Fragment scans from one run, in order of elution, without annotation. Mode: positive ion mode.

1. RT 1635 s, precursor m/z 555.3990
          MZ          int
    154.0823         0.20
    273.1435         0.26
    291.1498         0.28
    301.2728         0.22
    357.1421         0.18
    371.2291         0.50
    410.3398         0.19
    537.3829         1.00
    538.3945         0.41
    539.4148         0.80

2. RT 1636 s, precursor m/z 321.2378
          MZ          int
     95.0810         0.29
     96.0428         0.31
    107.1174         0.28
    121.0804         0.25
    245.1209         0.29
    281.1647         0.24
    281.2813         0.27
    283.2145         0.25
    287.2329         0.33
    321.2330         1.00

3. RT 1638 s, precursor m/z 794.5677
          MZ          int
    291.2208         0.21
    307.2722         0.11
    309.2105         0.10
    345.2366         0.10
    363.2481         0.10
    515.2339         0.10
    716.5571         0.12
    777.5325         0.15
    778.5258         0.11
    794.5685         1.00

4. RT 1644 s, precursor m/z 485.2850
          MZ          int
     91.0500         0.37
    105.0676         1.00
    133.0914         0.47
    134.1050         0.38
    283.1661         0.29
    284.1773         0.58
    465.3651         0.53
    466.4054         0.31
    466.4506         0.54
    482.5227         0.28

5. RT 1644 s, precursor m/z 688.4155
          MZ          int
    105.0694         0.95
    357.1445         0.98
    358.1528         0.27
    359.1855         0.19
    463.2654         1.00
    464.2680         0.16
    567.3342         0.74
    568.3293         0.36
    671.3979         0.19
    688.4215         0.31

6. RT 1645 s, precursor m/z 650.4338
          MZ          int
    125.0055         0.05
    130.0355         0.04
    335.1656         0.27
    336.1655         0.08
    338.0950         0.05
    377.1882         0.04
    572.4382         0.05
    631.4322         0.06
    648.4614         0.11
    650.4341         1.00

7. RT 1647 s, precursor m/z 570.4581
          MZ          int
    273.2336         0.23
    315.2945         0.16
    327.1958         0.14
    371.2284         0.53
    372.2289         0.18
    419.3402         0.14
    553.4285         1.00
    554.4395         0.23
    555.4407         0.15
    570.4573         0.74

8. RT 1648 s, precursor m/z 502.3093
          MZ          int
     91.0498         0.27
    109.0682         0.30
    127.0731         0.33
    133.0993         1.00
    149.0954         0.27
    347.3137         0.21
    371.2508         0.20
    485.0779         0.30
    485.2892         0.34
    500.5227         0.20

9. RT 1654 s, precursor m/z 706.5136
          MZ          int
    291.2250         0.04
    563.5037         0.04
    565.5170         1.00
    566.5186         0.43
    567.5247         0.07
    613.4280         0.08
    689.4789         0.09
    690.4835         0.05
    704.4912         0.05
    706.5093         0.49

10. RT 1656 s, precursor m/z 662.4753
          MZ          int
    335.1677         0.83
    336.1691         0.17
    357.1479         0.23
    376.1897         0.18
    523.4403         0.12
    569.4070         0.16
    645.4573         0.39
    646.4524         0.27
    659.5167         0.13
    662.4732         1.00

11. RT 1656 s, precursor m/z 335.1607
          MZ          int
     85.0935         0.06
     98.0622         0.06
    107.0655         0.08
    133.0869         0.12
    151.0965         0.36
    152.1017         0.07
    207.2013         0.06
    285.1713         0.08
    319.2839         1.00
    320.2894         0.28

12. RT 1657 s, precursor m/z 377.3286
          MZ          int
     91.0496         0.46
    116.0551         0.41
    151.0467         0.40
    180.7917         0.42
    316.1825         0.56
    317.1734         0.48
    318.2417         0.40
    335.2833         0.45
    336.1675         0.41
    363.3076         1.00

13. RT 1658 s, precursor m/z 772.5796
          MZ          int
    127.0505         0.04
    331.2341         0.05
    357.1573         0.06
    368.2944         0.04
    431.7679         0.04
    499.3463         0.05
    582.4147         0.07
    603.5262         0.06
    678.4739         0.04
    772.5696         1.00

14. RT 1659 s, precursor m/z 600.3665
          MZ          int
    103.0489         0.08
    105.0683         1.00
    106.0732         0.09
    117.0882         0.09
    271.1533         0.45
    297.2398         0.14
    375.2159         0.91
    376.2168         0.28
    479.2753         0.23
    480.2914         0.09

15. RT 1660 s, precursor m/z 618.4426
          MZ          int
    130.0449         0.33
    133.0844         0.31
    291.2229         1.00
    416.2588         0.34
    467.3264         0.42
    573.3849         0.26
    598.4558         0.80
    601.4240         0.50
    615.5047         0.33
    616.4813         0.48

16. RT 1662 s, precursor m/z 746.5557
          MZ          int
    133.0849         0.03
    467.1979         0.02
    503.2993         0.03
    547.3293         0.40
    548.3223         0.05
    729.5398         0.08
    730.5411         0.07
    731.5132         0.03
    744.6016         0.03
    746.5595         1.00

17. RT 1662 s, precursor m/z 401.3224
          MZ          int
     95.0819         0.21
    113.0954         0.11
    119.0829         0.12
    277.2163         0.83
    278.2204         0.21
    295.2272         1.00
    296.2320         0.18
    365.3025         0.73
    366.3051         0.16
    399.3158         0.39

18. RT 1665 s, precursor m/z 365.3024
          MZ          int
    128.0667         0.35
    130.0609         0.41
    131.0811         0.47
    288.1594         0.43
    289.2090         0.36
    294.0092         0.37
    296.3274         0.38
    329.2569         0.41
    363.1765         0.55
    363.2748         1.00

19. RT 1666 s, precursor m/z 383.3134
          MZ          int
     95.0809         0.48
     97.0723         0.25
    165.0944         0.31
    277.2137         1.00
    278.2162         0.53
    295.2266         0.92
    296.2226         0.49
    337.0302         0.36
    346.2775         0.28
    366.3002         0.55

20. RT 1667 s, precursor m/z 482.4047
          MZ          int
    117.0895         0.11
    133.0916         0.08
    273.2391         0.09
    283.1721         1.00
    284.1778         0.09
    315.2855         0.08
    378.3261         0.07
    465.3778         0.64
    466.3979         0.13
    467.3937         0.08

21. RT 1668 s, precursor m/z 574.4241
          MZ          int
    133.0811         0.46
    273.2188         0.61
    291.2303         1.00
    335.2656         0.73
    355.2021         0.94
    413.2937         0.49
    423.3005         0.52
    481.3562         0.48
    529.3734         0.59
    557.3962         0.68

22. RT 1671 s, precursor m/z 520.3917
          MZ          int
    117.0909         0.15
    270.0750         0.37
    288.0843         1.00
    291.2081         0.29
    300.0813         0.16
    330.1433         0.13
    344.0785         0.11
    374.1223         0.09
    404.1450         0.09
    425.3210         0.11

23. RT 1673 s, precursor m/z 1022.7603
          MZ          int
    117.0891         0.08
    307.2643         0.04
    349.2664         0.06
    357.1406         0.12
    399.1759         0.04
    407.2886         0.06
    423.2981         0.05
    531.9954         0.03
    713.4567         0.05
   1022.7578         1.00

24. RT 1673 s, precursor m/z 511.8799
          MZ          int
    115.0683         0.21
    132.0732         0.19
    269.2260         0.19
    327.1956         0.30
    339.3040         0.31
    340.2980         0.19
    374.2918         0.26
    422.2546         0.20
    509.3102         0.26
    509.5443         1.00

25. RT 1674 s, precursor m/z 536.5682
          MZ          int
     65.8961         0.27
    270.3126         0.40
    295.2191         0.29
    298.3368         0.78
    309.1923         0.30
    312.3217         0.72
    357.1565         1.00
    523.4301         0.44
    534.4288         0.48
    534.5464         0.30

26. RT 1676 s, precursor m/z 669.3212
          MZ          int
    126.0697         0.06
    133.0911         0.08
    357.1437         1.00
    358.1456         0.30
    359.1531         0.08
    398.1671         0.13
    423.3042         0.09
    619.4113         0.06
    655.4839         0.09
    667.4224         0.09

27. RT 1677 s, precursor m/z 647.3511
          MZ          int
    130.0426         0.08
    295.2228         0.04
    305.2505         0.05
    335.1640         1.00
    336.1613         0.20
    337.1577         0.05
    353.1690         0.07
    376.1878         0.26
    632.4469         0.04
    645.3754         0.04

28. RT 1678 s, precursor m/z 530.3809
          MZ          int
    291.2353         0.68
    292.2344         0.28
    293.1821         0.20
    305.2500         0.25
    311.1901         0.46
    331.2610         0.54
    349.2669         0.24
    359.2021         1.00
    513.3781         0.45
    514.3486         0.18

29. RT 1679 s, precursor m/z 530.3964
          MZ          int
     91.0466         0.26
    269.1782         0.17
    291.2323         1.00
    311.1907         0.72
    327.2067         0.23
    359.2006         0.37
    510.4252         0.19
    513.3785         0.28
    528.4216         0.26
    530.3906         0.47

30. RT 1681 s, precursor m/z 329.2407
          MZ          int
     97.0064         0.36
     98.0911         0.53
    105.0663         1.00
    119.0778         0.37
    255.1010         0.39
    271.2188         0.52
    293.2405         0.46
    299.0917         0.39
    311.3836         0.47
    327.2276         0.85

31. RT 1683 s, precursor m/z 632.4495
          MZ          int
    115.0670         0.40
    291.2242         0.44
    292.2234         0.35
    329.2592         1.00
    339.2351         0.40
    353.2169         0.35
    357.1370         0.59
    430.2612         0.36
    617.3823         0.41
    630.4283         0.61

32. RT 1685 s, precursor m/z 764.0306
          MZ          int
    309.1911         0.44
    319.2487         0.56
    329.2954         0.45
    353.2215         0.46
    357.1435         1.00
    459.2908         0.44
    747.5294         0.45
    760.6015         0.46
    761.5598         0.53
    764.0379         0.67

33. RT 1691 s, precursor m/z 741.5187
          MZ          int
    283.1829         0.38
    305.7977         0.29
    307.2646         0.32
    311.2833         0.31
    329.2910         0.35
    349.7663         0.34
    350.2905         0.35
    353.2086         0.46
    662.3902         0.26
    741.5079         1.00

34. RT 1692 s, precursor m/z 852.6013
          MZ          int
    292.0672         0.51
    348.6932         0.33
    354.2400         0.29
    357.1352         0.45
    419.2134         0.28
    423.3048         0.30
    453.1564         0.26
    464.1221         0.32
    542.1655         1.00
    702.4707         0.27

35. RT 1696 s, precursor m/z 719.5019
          MZ          int
    133.0836         0.34
    292.7176         0.35
    307.2471         0.41
    336.2525         0.36
    353.2186         0.46
    700.5249         0.44
    703.4974         0.32
    716.5482         0.42
    717.5687         0.49
    719.4938         1.00

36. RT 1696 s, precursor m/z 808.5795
          MZ          int
    121.0955         0.10
    154.0849         0.11
    270.0872         0.09
    291.2488         0.12
    335.2620         0.14
    657.4482         0.19
    658.4622         0.09
    784.0848         0.09
    792.5612         0.17
    808.5756         1.00

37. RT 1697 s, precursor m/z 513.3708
          MZ          int
    105.0581         0.17
    291.2183         0.15
    292.2336         0.17
    327.2773         0.13
    328.2118         0.12
    357.1461         0.14
    484.3726         0.09
    496.3876         0.16
    510.5564         1.00
    511.5656         0.69

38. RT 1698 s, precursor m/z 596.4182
          MZ          int
    127.1042         0.60
    276.1541         0.68
    433.1717         0.58
    447.3148         0.78
    452.3189         0.64
    540.4067         0.78
    550.5017         0.64
    580.4133         0.70
    594.4189         1.00
    594.6297         0.58

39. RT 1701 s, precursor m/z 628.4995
          MZ          int
    273.2548         0.30
    299.2541         0.22
    357.1427         1.00
    361.3213         0.19
    379.3219         0.19
    419.3388         0.26
    420.3132         0.21
    575.3896         0.20
    611.4626         0.52
    612.4696         0.22

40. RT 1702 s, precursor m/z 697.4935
          MZ          int
    133.0845         0.61
    285.2847         0.74
    327.2123         0.43
    328.2534         0.57
    351.1339         0.68
    357.1442         1.00
    398.2184         0.51
    688.9893         0.79
    689.4698         0.41
    695.4839         0.63

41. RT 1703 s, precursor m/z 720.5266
          MZ          int
    307.2518         0.10
    367.2381         0.08
    407.2780         0.08
    443.2732         0.20
    511.3523         0.07
    529.3926         0.08
    569.3795         0.09
    703.4917         0.12
    718.5740         0.18
    720.5238         1.00

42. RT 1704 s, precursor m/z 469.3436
          MZ          int
    283.1706         0.92
    284.1812         0.53
    301.2798         0.58
    338.1347         1.00
    339.1433         0.70
    345.2298         0.49
    358.1504         0.60
    417.4520         0.42
    424.1351         0.72
    451.3566         0.85

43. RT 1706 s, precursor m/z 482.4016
          MZ          int
    121.0557         0.03
    133.0806         0.06
    283.1756         1.00
    284.1711         0.05
    301.2776         0.08
    315.2872         0.03
    347.2295         0.03
    465.3807         0.36
    466.3826         0.11
    480.3289         0.04

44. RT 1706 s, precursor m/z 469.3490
          MZ          int
     99.0301         0.76
    121.0596         0.86
    283.1670         0.69
    295.1248         1.00
    317.3167         0.54
    338.1321         0.78
    339.1250         0.88
    433.3093         0.55
    436.2486         0.69
    467.2939         0.54

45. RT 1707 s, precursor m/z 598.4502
          MZ          int
     95.0834         0.11
    105.0598         0.08
    111.1111         0.07
    255.2321         1.00
    256.2370         0.25
    286.0201         0.09
    415.2537         0.10
    581.4124         0.33
    582.4352         0.16
    596.5781         0.07

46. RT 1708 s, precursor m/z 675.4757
          MZ          int
    130.0384         0.26
    291.2247         0.25
    329.3036         0.28
    330.2157         0.79
    399.2372         0.28
    537.4915         1.00
    554.2207         0.23
    659.4649         0.36
    673.5435         0.40
    675.4830         0.26

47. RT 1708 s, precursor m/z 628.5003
          MZ          int
    130.0456         0.12
    273.2417         0.48
    291.2426         0.13
    357.1453         0.47
    361.2884         0.21
    379.2980         0.28
    419.3368         0.35
    495.1690         0.13
    611.4595         0.31
    628.4943         1.00

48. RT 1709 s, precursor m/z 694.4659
          MZ          int
    124.9985         0.06
    335.1678         0.02
    351.1414         0.03
    357.1427         0.03
    358.1575         0.02
    551.4880         0.03
    641.4250         0.02
    691.2976         0.04
    692.3036         0.04
    694.4669         1.00

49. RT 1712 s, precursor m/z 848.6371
          MZ          int
    178.1589         0.42
    292.2404         0.37
    355.0613         0.40
    357.1349         0.47
    419.1507         0.36
    423.3029         0.45
    474.2102         0.33
    505.2510         0.35
    540.3432         0.41
    848.6302         1.00

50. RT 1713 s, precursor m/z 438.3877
          MZ          int
    133.0881         0.12
    319.3005         0.10
    357.1383         0.54
    358.1422         0.23
    363.3075         0.18
    398.1670         0.14
    400.2835         0.10
    419.3388         0.12
    421.3469         1.00
    422.3476         0.11

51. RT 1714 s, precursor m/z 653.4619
          MZ          int
    111.1106         0.52
    130.0408         0.83
    285.2659         0.65
    309.2906         0.56
    329.3033         1.00
    330.3136         0.78
    349.2619         0.69
    358.1559         0.70
    407.2967         0.58
    480.3831         0.53

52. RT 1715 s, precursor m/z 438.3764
          MZ          int
     89.0560         0.19
    133.0847         0.17
    301.2713         0.19
    357.1456         0.94
    358.1457         0.28
    363.3203         0.21
    403.3231         0.13
    421.3575         1.00
    422.3571         0.17
    436.3774         0.13

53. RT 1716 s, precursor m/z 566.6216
          MZ          int
    111.0782         0.03
    296.3276         0.04
    298.3503         0.03
    357.1439         0.16
    358.1414         0.04
    371.2274         0.11
    564.2562         0.07
    564.4438         0.05
    564.6087         0.06
    566.6180         1.00

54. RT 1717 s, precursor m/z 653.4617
          MZ          int
    117.0854         0.53
    133.0809         0.69
    285.2714         0.83
    309.1908         0.56
    327.7517         0.53
    329.3063         1.00
    338.0926         0.62
    367.2395         0.46
    369.1629         0.44
    644.9461         0.43

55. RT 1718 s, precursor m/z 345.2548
          MZ          int
    100.0729         0.92
    105.0400         0.69
    107.0804         0.94
    120.0391         0.96
    130.0360         0.83
    156.1383         0.85
    172.1134         0.83
    283.1668         1.00
    283.2584         0.73
    287.3011         1.00

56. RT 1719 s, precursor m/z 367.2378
          MZ          int
    110.0617         0.01
    130.0092         0.01
    255.1003         0.01
    325.2342         0.01
    327.0297         0.01
    350.1596         0.01
    351.3635         0.02
    365.1158         0.01
    365.3032         0.01
    367.2397         1.00

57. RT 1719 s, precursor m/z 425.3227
          MZ          int
    291.2279         0.06
    355.2673         0.05
    356.2801         0.03
    357.1587         0.08
    369.1431         0.05
    389.2631         0.05
    407.3342         0.05
    409.3151         0.04
    423.3051         1.00
    425.3188         0.12

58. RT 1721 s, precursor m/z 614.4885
          MZ          int
    117.0872         0.07
    133.0850         0.08
    271.2679         0.07
    315.2949         0.10
    316.2944         0.08
    415.2546         0.19
    597.4539         1.00
    598.4597         0.17
    599.4474         0.09
    614.4851         0.74

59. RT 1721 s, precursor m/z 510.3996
          MZ          int
    109.0967         0.11
    255.2318         1.00
    268.2826         0.16
    270.3048         0.10
    339.2914         0.16
    373.1286         0.12
    493.3767         0.25
    494.3864         0.15
    508.3409         0.20
    508.5432         0.87

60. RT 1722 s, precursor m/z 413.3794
          MZ          int
     95.0763         0.35
    105.0643         0.32
    109.1035         0.31
    376.3150         0.26
    394.0818         0.27
    395.3434         0.73
    396.1122         0.30
    396.3723         0.31
    397.4099         0.27
    413.3747         1.00

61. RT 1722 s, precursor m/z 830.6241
          MZ          int
    101.0610         0.30
    115.0708         0.20
    316.1104         0.35
    331.2532         0.20
    438.2643         0.23
    478.2837         0.36
    591.5283         1.00
    592.5439         0.56
    814.5955         0.25
    815.6290         0.24

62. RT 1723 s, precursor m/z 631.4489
          MZ          int
    133.0921         0.14
    285.2813         0.20
    309.1925         0.14
    395.3673         0.39
    396.3719         0.20
    413.3785         1.00
    414.3777         0.93
    431.3799         0.18
    481.3478         0.22
    615.4408         0.41

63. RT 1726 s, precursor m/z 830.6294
          MZ          int
    291.2115         0.24
    307.2661         0.27
    358.1510         0.22
    367.2296         0.20
    420.2658         0.18
    422.3122         0.19
    591.5421         1.00
    592.5402         0.28
    814.5897         0.19
    815.5845         0.22

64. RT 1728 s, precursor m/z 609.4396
          MZ          int
    117.0878         0.69
    130.0430         0.47
    133.0893         0.82
    265.1597         0.43
    309.1902         0.36
    329.3002         0.49
    353.2125         1.00
    391.3376         0.67
    397.2424         0.49
    451.3078         0.41

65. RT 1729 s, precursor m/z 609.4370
          MZ          int
    105.0702         0.32
    130.0423         0.36
    133.0854         0.35
    265.1640         0.41
    285.2727         1.00
    286.2819         0.37
    309.1934         0.94
    329.3199         0.38
    353.2210         0.79
    502.8065         0.45

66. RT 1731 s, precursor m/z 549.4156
          MZ          int
    105.0605         0.29
    117.0913         1.00
    121.1036         0.23
    291.2217         0.33
    349.2526         0.55
    407.2892         0.30
    408.3102         0.33
    429.2757         0.25
    444.4175         0.23
    547.3220         0.31

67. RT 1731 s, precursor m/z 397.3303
          MZ          int
    105.0672         0.11
    117.0680         0.11
    277.2178         0.30
    283.2234         0.35
    295.2235         0.25
    296.2381         0.09
    357.1484         1.00
    358.1476         0.12
    366.3038         0.08
    379.3139         0.13

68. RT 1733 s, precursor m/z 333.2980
          MZ          int
     95.0826         0.63
    101.0614         0.53
    107.0796         0.50
    109.0949         0.51
    130.0408         1.00
    145.0564         0.50
    255.2383         0.79
    256.2709         0.60
    279.1137         0.57
    331.1886         0.51

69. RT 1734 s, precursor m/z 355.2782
          MZ          int
     80.0878         0.61
    109.0941         0.64
    248.1805         0.70
    281.2395         0.52
    283.2104         0.67
    303.2253         0.52
    321.2767         1.00
    323.2603         0.79
    326.2624         0.61
    344.2860         0.70

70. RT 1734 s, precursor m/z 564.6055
          MZ          int
    282.2784         0.03
    296.3318         0.03
    298.3458         0.16
    311.3005         0.03
    312.3245         0.08
    357.1479         0.09
    358.1345         0.03
    532.3632         0.02
    562.5745         0.14
    564.6068         1.00

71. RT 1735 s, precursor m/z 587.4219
          MZ          int
    133.0853         1.00
    285.2747         0.82
    291.2260         0.90
    305.2469         0.55
    311.1881         0.84
    329.3125         0.44
    331.2775         0.45
    353.2182         0.67
    355.2104         0.69
    495.3751         0.52

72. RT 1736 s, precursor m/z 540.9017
          MZ          int
    273.2384         0.48
    274.2501         0.20
    283.2553         0.17
    292.0595         0.36
    310.0659         0.13
    327.2009         0.13
    331.2968         0.18
    426.1197         0.15
    523.4338         0.29
    538.5851         1.00

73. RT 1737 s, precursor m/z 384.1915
          MZ          int
     95.0807         0.51
    121.0968         0.55
    146.0549         0.45
    149.1404         0.46
    262.2511         0.52
    296.2384         1.00
    336.2486         0.45
    366.2867         0.50
    381.3162         0.46
    382.2970         0.59

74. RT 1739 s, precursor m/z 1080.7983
          MZ          int
    117.0892         0.13
    307.2708         0.04
    407.2896         0.05
    425.2094         0.03
    750.5847         0.04
    770.5189         0.04
    810.5972         0.04
   1063.7455         0.04
   1064.8042         0.04
   1080.8004         1.00

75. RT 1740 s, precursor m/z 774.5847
          MZ          int
    123.1288         0.07
    273.2325         0.09
    309.2125         0.07
    355.2444         0.09
    379.3093         0.09
    417.2782         0.08
    487.2690         0.07
    734.4933         0.07
    759.5949         0.08
    774.5736         1.00

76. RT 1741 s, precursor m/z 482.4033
          MZ          int
    133.0871         0.11
    271.2594         0.11
    283.1773         0.47
    284.1776         0.08
    315.2856         0.08
    316.2925         0.06
    421.3501         0.07
    465.3788         1.00
    466.3826         0.30
    467.3865         0.04

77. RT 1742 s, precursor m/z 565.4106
          MZ          int
    133.0841         0.51
    265.1671         0.57
    285.2752         0.72
    298.3375         0.59
    312.3333         0.48
    329.3055         0.55
    353.2171         0.71
    357.1464         1.00
    358.1515         0.28
    562.5728         0.28

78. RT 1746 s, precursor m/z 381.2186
          MZ          int
     95.0819         0.21
    277.2146         0.51
    278.2220         0.20
    295.1108         0.19
    299.2246         0.22
    321.2122         0.27
    345.3479         0.21
    363.3251         0.20
    379.2853         0.21
    381.2216         1.00

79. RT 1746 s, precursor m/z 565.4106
          MZ          int
    133.0833         0.54
    285.2744         0.98
    296.3327         0.44
    298.3530         0.61
    309.1864         0.61
    312.3219         0.77
    357.1493         1.00
    562.5869         0.46
    563.3550         0.48
    563.5688         0.59

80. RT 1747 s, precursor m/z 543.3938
          MZ          int
    105.0661         0.70
    133.0883         0.93
    273.2431         1.00
    292.0586         0.72
    311.1867         0.61
    331.2750         0.83
    523.4199         0.49
    527.3929         0.54
    540.5466         0.76
    541.5403         0.56

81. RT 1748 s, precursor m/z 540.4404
          MZ          int
    117.0845         0.09
    273.2466         0.25
    274.2456         0.12
    285.2828         0.07
    292.0564         0.09
    327.1977         0.07
    331.2807         0.15
    523.4040         0.19
    537.5781         0.14
    538.5885         1.00

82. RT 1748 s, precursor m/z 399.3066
          MZ          int
     95.0797         0.02
    115.0797         0.02
    277.2156         0.03
    295.2297         0.06
    296.2427         0.02
    354.3302         0.02
    357.1458         0.19
    358.1482         0.05
    365.3076         0.04
    399.3091         1.00

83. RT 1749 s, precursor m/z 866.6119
          MZ          int
    107.0871         0.45
    292.2430         0.54
    293.1713         0.50
    308.2447         1.00
    357.2820         0.48
    367.2001         0.43
    423.2943         0.56
    437.3833         0.44
    615.4483         0.47
    866.6112         0.64

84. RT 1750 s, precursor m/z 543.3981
          MZ          int
     91.0473         0.36
    105.0686         0.49
    133.0880         0.72
    273.2390         0.41
    285.2808         0.49
    292.0568         0.59
    305.2457         0.55
    309.1905         0.64
    329.3038         1.00
    541.5433         0.33

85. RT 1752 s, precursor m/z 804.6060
          MZ          int
    109.1109         0.33
    298.7339         0.27
    565.5231         1.00
    566.5184         0.39
    591.3569         0.62
    592.3555         0.62
    647.4610         0.39
    770.5597         0.30
    788.5305         0.31
    804.6038         1.00

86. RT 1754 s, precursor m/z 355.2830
          MZ          int
     95.0793         0.01
    111.0932         0.01
    137.1294         0.02
    187.1577         0.01
    246.9649         0.01
    303.2727         0.01
    309.3120         0.02
    319.3005         0.03
    353.2536         0.02
    355.2824         1.00

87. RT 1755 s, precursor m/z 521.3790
          MZ          int
    133.0871         0.13
    270.0793         0.40
    288.0829         1.00
    289.0828         0.08
    309.2001         0.09
    330.1311         0.14
    344.0826         0.08
    353.2238         0.09
    374.1159         0.09
    404.1356         0.16

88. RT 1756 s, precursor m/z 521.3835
          MZ          int
    133.0913         0.23
    270.0752         0.49
    283.1789         0.17
    288.0840         1.00
    289.0949         0.19
    300.0855         0.13
    330.1450         0.15
    344.0760         0.20
    353.2241         0.12
    404.1339         0.23

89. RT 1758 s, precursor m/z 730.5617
          MZ          int
     95.0817         0.02
    109.0999         0.02
    280.2558         0.02
    591.5349         1.00
    592.5378         0.46
    593.5375         0.07
    713.5339         0.03
    728.5184         0.09
    730.5584         0.18

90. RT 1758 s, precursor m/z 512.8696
          MZ          int
    105.0669         0.16
    266.2162         0.16
    327.2094         0.18
    357.1381         0.10
    377.2787         0.11
    481.5061         0.13
    483.4518         0.10
    495.4373         0.10
    510.5307         1.00
    511.3328         0.10

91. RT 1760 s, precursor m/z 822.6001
          MZ          int
    159.1145         0.16
    291.2414         0.21
    335.2490         0.14
    357.1464         0.58
    423.3061         0.71
    424.3172         0.21
    493.1140         0.36
    511.2931         0.18
    614.4434         0.15
    822.5952         1.00

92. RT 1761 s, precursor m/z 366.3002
          MZ          int
    102.0502         1.00
    113.0551         0.34
    121.0968         0.43
    291.1042         0.34
    333.2912         0.47
    336.1501         0.39
    346.2123         0.33
    347.3406         0.34
    350.4229         0.43
    364.3401         0.44

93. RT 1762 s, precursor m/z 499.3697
          MZ          int
     89.0498         0.38
    133.0871         0.75
    261.2129         0.57
    291.2211         0.46
    309.1855         1.00
    327.1971         0.46
    329.3047         0.66
    353.2249         0.47
    357.1397         0.52
    497.3665         0.70

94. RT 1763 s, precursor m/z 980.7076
          MZ          int
    111.1224         0.06
    133.0890         0.07
    289.2364         0.06
    357.1375         0.29
    358.1556         0.07
    399.1462         0.07
    441.3145         0.16
    442.2987         0.08
    964.6716         0.06
    980.7100         1.00

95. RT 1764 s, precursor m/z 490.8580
          MZ          int
    105.0666         0.10
    107.0875         0.19
    112.0858         0.09
    119.0874         0.10
    293.2490         0.13
    357.1493         1.00
    437.2903         0.10
    457.3347         0.11
    488.4605         0.17
    489.3128         0.50

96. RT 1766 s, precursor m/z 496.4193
          MZ          int
    130.0389         1.00
    133.0875         0.18
    283.1619         0.12
    287.2608         0.34
    359.1434         0.15
    459.2773         0.17
    461.3335         0.10
    479.4012         0.11
    494.3374         0.12
    494.5602         0.31

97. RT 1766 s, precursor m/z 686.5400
          MZ          int
    273.2474         0.06
    335.1597         0.20
    357.1469         1.00
    358.1523         0.24
    359.1407         0.11
    373.1258         0.07
    383.2345         0.09
    398.1694         0.10
    419.3328         0.12
    684.5789         0.06

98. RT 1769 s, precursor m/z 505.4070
          MZ          int
    105.0644         0.50
    117.1026         0.52
    289.2011         0.23
    290.2029         0.25
    314.2716         0.27
    374.2660         0.25
    443.3013         0.24
    466.3385         0.25
    502.3580         0.25
    503.3608         1.00

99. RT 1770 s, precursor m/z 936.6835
          MZ          int
     97.0996         0.38
    353.8986         0.33
    357.1415         0.49
    423.3044         0.45
    542.1700         0.28
    614.4554         0.31
    673.6042         0.30
    920.6758         0.46
    921.6758         1.00
    922.6569         0.30

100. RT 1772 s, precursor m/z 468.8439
          MZ          int
    284.1709         0.17
    334.2683         0.17
    338.1255         0.25
    363.3112         0.16
    406.3223         0.15
    433.3213         0.29
    435.3415         0.30
    449.3941         0.15
    466.5326         1.00
    467.3289         0.18

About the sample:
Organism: Bacillus subtilis
MS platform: micrOTOF-Q II
Preparation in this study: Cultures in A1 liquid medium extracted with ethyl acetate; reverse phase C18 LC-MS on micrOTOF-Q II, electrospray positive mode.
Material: bacterial culture extract
Insecticidal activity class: A
Method: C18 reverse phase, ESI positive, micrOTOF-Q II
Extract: ethyl acetate
Medium: A1 liquid medium
Project: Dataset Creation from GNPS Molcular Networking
